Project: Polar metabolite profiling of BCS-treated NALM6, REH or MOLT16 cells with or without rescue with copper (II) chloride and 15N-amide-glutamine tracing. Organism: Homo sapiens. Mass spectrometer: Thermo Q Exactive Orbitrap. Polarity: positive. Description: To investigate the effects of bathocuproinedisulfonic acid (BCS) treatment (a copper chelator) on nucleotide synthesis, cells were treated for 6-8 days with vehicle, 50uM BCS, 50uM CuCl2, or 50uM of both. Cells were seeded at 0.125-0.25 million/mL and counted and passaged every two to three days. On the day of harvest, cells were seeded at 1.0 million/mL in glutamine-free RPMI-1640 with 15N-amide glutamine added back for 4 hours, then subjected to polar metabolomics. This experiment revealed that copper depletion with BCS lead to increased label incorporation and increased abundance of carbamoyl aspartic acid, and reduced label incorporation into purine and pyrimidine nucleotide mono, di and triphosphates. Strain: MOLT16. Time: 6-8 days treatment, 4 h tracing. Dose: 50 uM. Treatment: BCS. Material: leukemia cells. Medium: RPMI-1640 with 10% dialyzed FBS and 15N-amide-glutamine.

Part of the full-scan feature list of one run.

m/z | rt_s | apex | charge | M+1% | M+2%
261.071 | 568 | 2.6e5 | - | - | -
194.104 | 568 | 2.6e5 | - | - | -
237.006 | 568 | 2.6e5 | - | - | -
301.052 | 568 | 2.5e5 | - | - | -
344.058 | 568 | 2.5e5 | - | - | -
382.077 | 568 | 2.5e5 | - | - | -
168.077 | 568 | 2.5e5 | - | - | -
262.091 | 568 | 2.5e5 | - | - | -
318.080 | 568 | 2.5e5 | - | - | -
295.112 | 568 | 2.5e5 | - | - | -
235.092 | 568 | 2.4e5 | - | - | -
161.092 | 568 | 2.4e5 | - | - | -
279.058 | 568 | 2.3e5 | - | - | -
324.091 | 568 | 2.3e5 | - | - | -
305.097 | 568 | 2.3e5 | - | - | -
190.071 | 568 | 2.3e5 | - | - | -
367.004 | 568 | 2.3e5 | - | - | -
175.098 | 568 | 2.2e5 | - | - | -
246.060 | 568 | 2.1e5 | - | - | -
195.088 | 568 | 2.1e5 | - | - | -
262.103 | 568 | 2.1e5 | - | - | -
352.086 | 568 | 2.1e5 | - | - | -
421.107 | 568 | 2.1e5 | - | - | -
393.102 | 568 | 2.1e5 | - | - | -
204.044 | 568 | 2.0e5 | - | - | -
386.118 | 568 | 2.0e5 | - | - | -
364.123 | 568 | 2.0e5 | - | - | -
346.087 | 568 | 2.0e5 | - | - | -
216.050 | 568 | 2.0e5 | - | - | -
343.074 | 568 | 1.9e5 | - | - | -
429.059 | 568 | 1.9e5 | - | - | -
415.097 | 568 | 1.9e5 | - | - | -
322.095 | 568 | 1.9e5 | - | - | -
343.112 | 568 | 1.9e5 | - | - | -
151.087 | 568 | 1.8e5 | - | - | -
323.107 | 568 | 1.8e5 | - | - | -
249.071 | 568 | 1.8e5 | - | - | -
183.077 | 568 | 1.8e5 | - | - | -
350.118 | 568 | 1.8e5 | - | - | -
433.094 | 568 | 1.8e5 | - | - | -
124.064 | 568 | 1.7e5 | - | - | -
176.093 | 568 | 1.7e5 | - | - | -
157.109 | 568 | 1.6e5 | - | - | -
216.087 | 568 | 1.6e5 | - | - | -
190.035 | 568 | 1.5e5 | - | - | -
243.061 | 568 | 1.5e5 | - | - | -
417.043 | 568 | 1.5e5 | - | - | -
238.092 | 568 | 1.5e5 | - | - | -
431.092 | 568 | 1.5e5 | - | - | -
149.082 | 569 | 9.8e5 | - | - | -
339.102 | 569 | 6.0e5 | - | - | -
178.071 | 569 | 2.8e5 | - | - | -
281.061 | 569 | 2.3e5 | - | - | -
126.087 | 569 | 1.4e5 | - | - | -
312.091 | 571 | 1.1e5 | - | - | -
104.071 | 572 | 8.0e5 | - | - | -
171.146 | 572 | 9.2e4 | - | - | -
136.064 | 573 | 1.0e6 | - | - | -
508.110 | 573 | 9.0e5 | - | - | -
369.052 | 573 | 7.7e5 | - | - | -
355.067 | 573 | 7.2e5 | - | - | -
131.034 | 573 | 7.1e5 | - | - | -
302.097 | 573 | 6.3e5 | - | - | -
252.107 | 573 | 5.4e5 | - | - | -
130.055 | 573 | 4.1e5 | - | - | -
338.118 | 573 | 4.0e5 | - | - | -
102.068 | 573 | 3.3e5 | - | - | -
391.097 | 573 | 3.3e5 | - | - | -
507.114 | 573 | 2.9e5 | - | - | -
160.061 | 573 | 2.4e5 | - | - | -
157.080 | 573 | 2.3e5 | - | - | -
192.025 | 573 | 2.1e5 | - | - | -
73.076 | 573 | 1.9e5 | - | - | -
163.133 | 573 | 1.4e5 | - | - | -
327.007 | 573 | 1.3e5 | - | - | -
153.071 | 573 | 1.3e5 | - | - | -
85.052 | 573 | 1.2e5 | - | - | -
132.102 | 573 | 1.2e5 | - | - | -
124.040 | 573 | 1.0e5 | - | - | -
87.044 | 573 | 1.0e5 | - | - | -
145.061 | 573 | 9.8e4 | - | - | -
149.058 | 575 | 8.3e5 | - | - | -
181.098 | 575 | 3.8e5 | - | - | -
85.028 | 575 | 3.1e5 | - | - | -
232.093 | 575 | 2.9e5 | - | - | -
96.045 | 575 | 1.5e5 | - | - | -
88.022 | 575 | 1.5e5 | - | - | -
76.039 | 576 | 1.1e6 | - | - | -
100.112 | 576 | 5.1e5 | - | - | -
156.042 | 576 | 2.4e5 | - | - | -
89.055 | 576 | 1.4e5 | - | - | -
157.134 | 576 | 8.4e4 | - | - | -
110.057 | 578 | 7.6e5 | - | - | -
148.069 | 578 | 1.9e5 | - | - | -
148.108 | 578 | 1.5e5 | - | - | -
120.045 | 578 | 1.3e5 | - | - | -
79.043 | 578 | 1.1e5 | - | - | -
144.066 | 579 | 1.0e6 | - | - | -
149.082 | 579 | 9.4e5 | - | - | -
206.055 | 579 | 7.3e5 | - | - | -
111.067 | 579 | 6.8e5 | - | - | -
367.138 | 579 | 5.7e5 | - | - | -
98.048 | 579 | 5.5e5 | - | - | -
99.068 | 579 | 5.4e5 | - | - | -
72.068 | 579 | 4.8e5 | - | - | -
174.076 | 579 | 4.8e5 | - | - | -
166.109 | 579 | 4.8e5 | - | - | -
112.051 | 579 | 3.3e5 | - | - | -
149.095 | 579 | 2.7e5 | - | - | -
111.079 | 579 | 2.7e5 | - | - | -
121.064 | 579 | 2.5e5 | - | - | -
237.108 | 579 | 2.4e5 | - | - | -
96.068 | 579 | 1.9e5 | - | - | -
384.114 | 579 | 1.5e5 | - | - | -
82.053 | 579 | 1.5e5 | - | - | -
270.054 | 579 | 1.5e5 | - | - | -
222.029 | 579 | 1.4e5 | - | - | -
152.034 | 579 | 1.4e5 | - | - | -
251.185 | 579 | 1.3e5 | - | - | -
298.095 | 579 | 1.2e5 | - | - | -
102.092 | 579 | 1.2e5 | - | - | -
182.093 | 579 | 1.1e5 | - | - | -
179.113 | 579 | 9.7e4 | - | - | -
125.000 | 581 | 8.0e5 | - | - | -
185.071 | 581 | 3.1e5 | - | - | -
238.045 | 581 | 2.9e5 | - | - | -
181.090 | 582 | 1.5e5 | - | - | -
124.072 | 582 | 1.1e5 | - | - | -
120.102 | 582 | 1.0e5 | - | - | -
195.136 | 584 | 3.6e5 | - | - | -
98.074 | 584 | 2.8e5 | - | - | -
103.051 | 585 | 9.6e4 | - | - | -
461.358 | 587 | 2.1e5 | - | - | -
202.181 | 587 | 1.1e5 | - | - | -
115.123 | 588 | 1.2e5 | - | - | -
130.087 | 588 | 8.6e4 | - | - | -
118.079 | 590 | 4.7e5 | - | - | -
128.144 | 590 | 1.1e5 | - | - | -
285.093 | 590 | 8.9e4 | - | - | -
220.082 | 591 | 7.2e5 | - | - | -
350.070 | 591 | 6.8e5 | - | - | -
376.097 | 591 | 6.6e5 | - | - | -
428.093 | 591 | 6.0e5 | - | - | -
688.130 | 591 | 5.8e5 | 1 | 26 | -
197.092 | 591 | 2.8e5 | - | - | -
537.042 | 591 | 2.7e5 | - | - | -
721.503 | 591 | 2.5e5 | 1 | 61 | -
311.050 | 591 | 2.3e5 | - | - | -
376.026 | 591 | 2.3e5 | - | - | -
261.107 | 591 | 2.2e5 | - | - | -
530.056 | 591 | 2.2e5 | - | - | -
457.303 | 591 | 2.0e5 | - | - | -
584.145 | 591 | 1.8e5 | - | - | -
280.102 | 591 | 1.3e5 | - | - | -
281.061 | 591 | 1.2e5 | - | - | -
173.092 | 591 | 1.1e5 | - | - | -
154.134 | 591 | 1.0e5 | - | - | -
194.118 | 591 | 1.0e5 | - | - | -
151.087 | 591 | 9.3e4 | - | - | -
134.071 | 591 | 9.0e4 | - | - | -
88.039 | 593 | 8.1e5 | - | - | -
306.074 | 593 | 6.7e5 | - | - | -
308.090 | 593 | 6.0e5 | - | - | -
437.091 | 593 | 3.6e5 | - | - | -
116.034 | 593 | 3.5e5 | - | - | -
135.080 | 593 | 3.2e5 | - | - | -
351.042 | 593 | 2.5e5 | - | - | -
277.102 | 593 | 2.1e5 | - | - | -
190.049 | 593 | 1.6e5 | - | - | -
92.046 | 593 | 1.6e5 | - | - | -
491.090 | 593 | 1.2e5 | - | - | -
279.081 | 593 | 1.1e5 | - | - | -
120.066 | 594 | 1.0e6 | - | - | -
114.066 | 594 | 4.6e5 | - | - | -
72.068 | 594 | 3.5e5 | - | - | -
126.087 | 594 | 8.3e4 | - | - | -
85.040 | 596 | 8.5e5 | - | - | -
153.114 | 596 | 8.0e5 | - | - | -
149.082 | 596 | 6.4e5 | - | - | -
124.093 | 596 | 5.6e5 | - | - | -
202.109 | 596 | 4.0e5 | - | - | -
155.129 | 596 | 3.0e5 | - | - | -
140.118 | 596 | 2.2e5 | - | - | -
148.087 | 596 | 2.1e5 | - | - | -
192.125 | 596 | 2.1e5 | - | - | -
180.096 | 596 | 1.8e5 | - | - | -
111.079 | 596 | 1.7e5 | - | - | -
171.124 | 596 | 1.4e5 | - | - | -
237.164 | 596 | 1.2e5 | - | - | -
162.090 | 596 | 1.0e5 | - | - | -
197.123 | 596 | 9.5e4 | - | - | -
419.081 | 600 | 8.2e5 | 1 | 20 | -
123.079 | 600 | 5.0e5 | - | - | -
196.061 | 600 | 4.5e5 | - | - | -
97.064 | 600 | 4.0e5 | - | - | -
602.156 | 600 | 4.0e5 | - | - | -
140.011 | 600 | 3.9e5 | - | - | -
454.118 | 600 | 3.7e5 | - | - | -
499.063 | 600 | 3.6e5 | - | - | -
649.092 | 600 | 2.4e5 | - | - | -
475.094 | 600 | 1.6e5 | - | - | -
367.015 | 600 | 1.5e5 | - | - | -
448.047 | 600 | 1.4e5 | - | - | -
243.060 | 600 | 1.4e5 | - | - | -
193.009 | 600 | 1.4e5 | - | - | -
155.011 | 600 | 1.3e5 | - | - | -
378.102 | 600 | 1.3e5 | - | - | -
193.061 | 600 | 1.3e5 | - | - | -
292.113 | 602 | 7.0e5 | - | - | -
214.071 | 602 | 4.3e5 | - | - | -
150.103 | 602 | 2.4e5 | - | - | -
146.165 | 602 | 2.3e5 | - | - | -
172.072 | 602 | 2.3e5 | - | - | -
215.016 | 602 | 2.1e5 | - | - | -
350.088 | 602 | 2.1e5 | - | - | -
180.066 | 602 | 2.0e5 | - | - | -
494.126 | 602 | 1.9e5 | - | - | -
315.080 | 602 | 1.6e5 | - | - | -
511.097 | 602 | 1.6e5 | - | - | -
172.133 | 602 | 1.5e5 | - | - | -
429.123 | 602 | 1.5e5 | - | - | -
116.071 | 602 | 1.4e5 | - | - | -
277.054 | 602 | 1.4e5 | - | - | -
250.998 | 602 | 1.4e5 | - | - | -
219.097 | 602 | 1.3e5 | - | - | -
176.104 | 602 | 1.3e5 | - | - | -
170.118 | 602 | 1.2e5 | - | - | -
152.035 | 602 | 1.1e5 | - | - | -
157.109 | 602 | 1.1e5 | - | - | -
130.098 | 603 | 7.4e5 | - | - | -
119.082 | 603 | 5.6e5 | - | - | -
112.051 | 603 | 2.9e5 | - | - | -
167.129 | 603 | 2.2e5 | - | - | -
144.113 | 603 | 2.0e5 | - | - | -
73.076 | 603 | 1.6e5 | - | - | -
124.096 | 603 | 1.3e5 | - | - | -
166.063 | 605 | 9.8e5 | - | - | -
259.092 | 605 | 2.8e5 | - | - | -
190.083 | 605 | 1.4e5 | - | - | -
158.165 | 605 | 1.4e5 | - | - | -
339.120 | 605 | 1.3e5 | - | - | -
329.004 | 605 | 1.2e5 | - | - | -
290.240 | 605 | 1.1e5 | - | - | -
150.128 | 605 | 1.0e5 | - | - | -
178.050 | 605 | 8.6e4 | - | - | -
313.142 | 605 | 8.2e4 | - | - | -
88.076 | 606 | 1.0e6 | - | - | -
273.119 | 606 | 5.5e5 | - | - | -
321.053 | 606 | 3.9e5 | - | - | -
135.081 | 606 | 3.6e5 | - | - | -
415.079 | 606 | 3.1e5 | - | - | -
166.058 | 606 | 2.2e5 | - | - | -
450.018 | 606 | 2.1e5 | - | - | -
310.112 | 606 | 1.9e5 | - | - | -
166.090 | 606 | 1.7e5 | - | - | -
90.091 | 606 | 1.7e5 | - | - | -
137.071 | 606 | 1.7e5 | - | - | -
444.379 | 606 | 1.6e5 | - | - | -
460.203 | 606 | 1.4e5 | - | - | -
212.165 | 606 | 1.4e5 | - | - | -
262.091 | 606 | 1.3e5 | - | - | -
393.101 | 606 | 1.1e5 | - | - | -
194.118 | 606 | 9.4e4 | - | - | -
124.083 | 607 | 9.0e5 | - | - | -
162.055 | 607 | 4.0e5 | - | - | -
195.123 | 607 | 2.6e5 | - | - | -
173.202 | 607 | 2.2e5 | - | - | -
189.196 | 607 | 1.7e5 | - | - | -
251.185 | 607 | 1.2e5 | - | - | -
132.102 | 607 | 1.1e5 | - | - | -
158.154 | 609 | 1.1e6 | - | - | -
167.068 | 609 | 9.3e5 | - | - | -
177.087 | 609 | 9.0e5 | - | - | -
245.113 | 609 | 8.0e5 | - | - | -
136.062 | 609 | 7.5e5 | - | - | -
72.044 | 609 | 6.1e5 | - | - | -
277.150 | 609 | 5.6e5 | - | - | -
280.136 | 609 | 5.0e5 | - | - | -
420.331 | 609 | 4.7e5 | - | - | -
625.112 | 609 | 4.6e5 | 1 | 27 | -
296.130 | 609 | 4.3e5 | - | - | -
341.096 | 609 | 4.2e5 | - | - | -
302.086 | 609 | 3.8e5 | - | - | -
205.082 | 609 | 3.5e5 | - | - | -
239.149 | 609 | 2.8e5 | - | - | -
721.503 | 609 | 2.7e5 | - | - | -
184.082 | 609 | 2.4e5 | - | - | -
192.087 | 609 | 2.2e5 | - | - | -
183.077 | 609 | 2.1e5 | - | - | -
479.075 | 609 | 2.0e5 | - | - | -
774.148 | 609 | 1.9e5 | - | - | -
270.044 | 609 | 1.9e5 | - | - | -
422.035 | 609 | 1.9e5 | - | - | -
280.102 | 609 | 1.8e5 | - | - | -
309.226 | 609 | 1.7e5 | - | - | -
436.107 | 609 | 1.4e5 | - | - | -
380.166 | 609 | 1.3e5 | - | - | -
189.087 | 609 | 1.2e5 | - | - | -
175.090 | 609 | 1.1e5 | - | - | -
102.091 | 609 | 1.0e5 | - | - | -
152.118 | 610 | 2.0e5 | - | - | -
166.061 | 612 | 4.1e5 | - | - | -
405.008 | 612 | 3.6e5 | - | - | -
335.107 | 612 | 1.2e5 | - | - | -
138.055 | 613 | 1.0e6 | - | - | -
630.068 | 613 | 6.7e5 | 1 | 32 | -
773.146 | 613 | 5.8e5 | - | - | -
276.118 | 613 | 3.6e5 | - | - | -
487.141 | 613 | 3.1e5 | - | - | -
615.151 | 613 | 2.6e5 | - | - | -
168.066 | 613 | 2.3e5 | - | - | -
652.051 | 613 | 2.2e5 | - | - | -
304.085 | 613 | 1.7e5 | - | - | -
212.056 | 613 | 1.2e5 | - | - | -
81.045 | 615 | 7.6e5 | - | - | -
431.092 | 615 | 7.0e5 | - | - | -
186.077 | 615 | 6.2e5 | - | - | -
429.058 | 615 | 3.9e5 | - | - | -
384.093 | 615 | 3.3e5 | - | - | -
262.102 | 615 | 2.6e5 | - | - | -
287.086 | 615 | 2.5e5 | - | - | -
254.087 | 615 | 2.0e5 | - | - | -
201.087 | 615 | 1.9e5 | - | - | -
231.069 | 615 | 1.6e5 | - | - | -
256.030 | 615 | 1.5e5 | - | - | -
231.061 | 615 | 1.3e5 | - | - | -
182.045 | 615 | 8.5e4 | - | - | -
128.034 | 616 | 5.3e5 | - | - | -
268.102 | 616 | 3.5e5 | - | - | -
155.045 | 616 | 3.4e5 | - | - | -
272.087 | 616 | 2.4e5 | - | - | -
410.072 | 616 | 2.1e5 | - | - | -
290.097 | 616 | 2.0e5 | - | - | -
359.107 | 616 | 1.9e5 | - | - | -
167.045 | 616 | 1.5e5 | - | - | -
216.050 | 616 | 1.4e5 | - | - | -
143.045 | 616 | 1.3e5 | - | - | -
238.092 | 616 | 1.3e5 | - | - | -
428.082 | 618 | 6.9e5 | - | - | -
446.093 | 618 | 6.3e5 | - | - | -
177.066 | 618 | 2.8e5 | - | - | -
235.056 | 618 | 2.8e5 | - | - | -
197.045 | 618 | 2.5e5 | - | - | -
126.055 | 618 | 1.9e5 | - | - | -
415.097 | 618 | 1.8e5 | - | - | -
391.097 | 618 | 1.4e5 | - | - | -
253.066 | 618 | 1.4e5 | - | - | -
462.055 | 618 | 1.3e5 | - | - | -
240.050 | 618 | 1.0e5 | - | - | -
377.081 | 619 | 1.1e6 | - | - | -
276.070 | 619 | 1.0e6 | - | - | -
266.086 | 619 | 1.0e6 | - | - | -
248.124 | 619 | 8.8e5 | - | - | -
249.045 | 619 | 7.7e5 | - | - | -
320.060 | 619 | 6.9e5 | - | - | -
351.042 | 619 | 6.7e5 | - | - | -
344.057 | 619 | 6.5e5 | - | - | -
173.056 | 619 | 6.4e5 | - | - | -
449.103 | 619 | 6.3e5 | - | - | -
356.129 | 619 | 6.0e5 | - | - | -
233.077 | 619 | 5.7e5 | - | - | -
156.029 | 619 | 5.5e5 | - | - | -
351.102 | 619 | 5.5e5 | - | - | -
146.045 | 619 | 5.4e5 | - | - | -
190.035 | 619 | 5.4e5 | - | - | -
221.077 | 619 | 5.3e5 | - | - | -
236.076 | 619 | 5.2e5 | - | - | -
365.068 | 619 | 5.2e5 | - | - | -
305.097 | 619 | 5.0e5 | - | - | -
258.060 | 619 | 5.0e5 | - | - | -
308.097 | 619 | 5.0e5 | - | - | -
206.066 | 619 | 4.9e5 | - | - | -
274.055 | 619 | 4.6e5 | - | - | -
259.055 | 619 | 4.4e5 | - | - | -
340.086 | 619 | 4.4e5 | - | - | -
379.097 | 619 | 4.3e5 | - | - | -
360.112 | 619 | 4.2e5 | - | - | -
286.055 | 619 | 4.0e5 | - | - | -
135.081 | 619 | 3.9e5 | - | - | -
324.091 | 619 | 3.8e5 | - | - | -
421.108 | 619 | 3.7e5 | - | - | -
277.115 | 619 | 3.6e5 | - | - | -
215.067 | 619 | 3.6e5 | - | - | -
295.112 | 619 | 3.6e5 | - | - | -
265.102 | 619 | 3.5e5 | - | - | -
323.107 | 619 | 3.4e5 | - | - | -
349.134 | 619 | 3.4e5 | - | - | -
157.013 | 619 | 3.4e5 | - | - | -
433.107 | 619 | 3.3e5 | - | - | -
386.118 | 619 | 3.3e5 | - | - | -
260.076 | 619 | 3.2e5 | - | - | -
362.082 | 619 | 3.1e5 | - | - | -
433.039 | 619 | 3.0e5 | - | - | -
405.112 | 619 | 3.0e5 | - | - | -
214.035 | 619 | 3.0e5 | - | - | -
235.092 | 619 | 2.9e5 | - | - | -
334.076 | 619 | 2.9e5 | - | - | -
469.129 | 619 | 2.9e5 | - | - | -
248.076 | 619 | 2.8e5 | - | - | -
290.086 | 619 | 2.6e5 | - | - | -
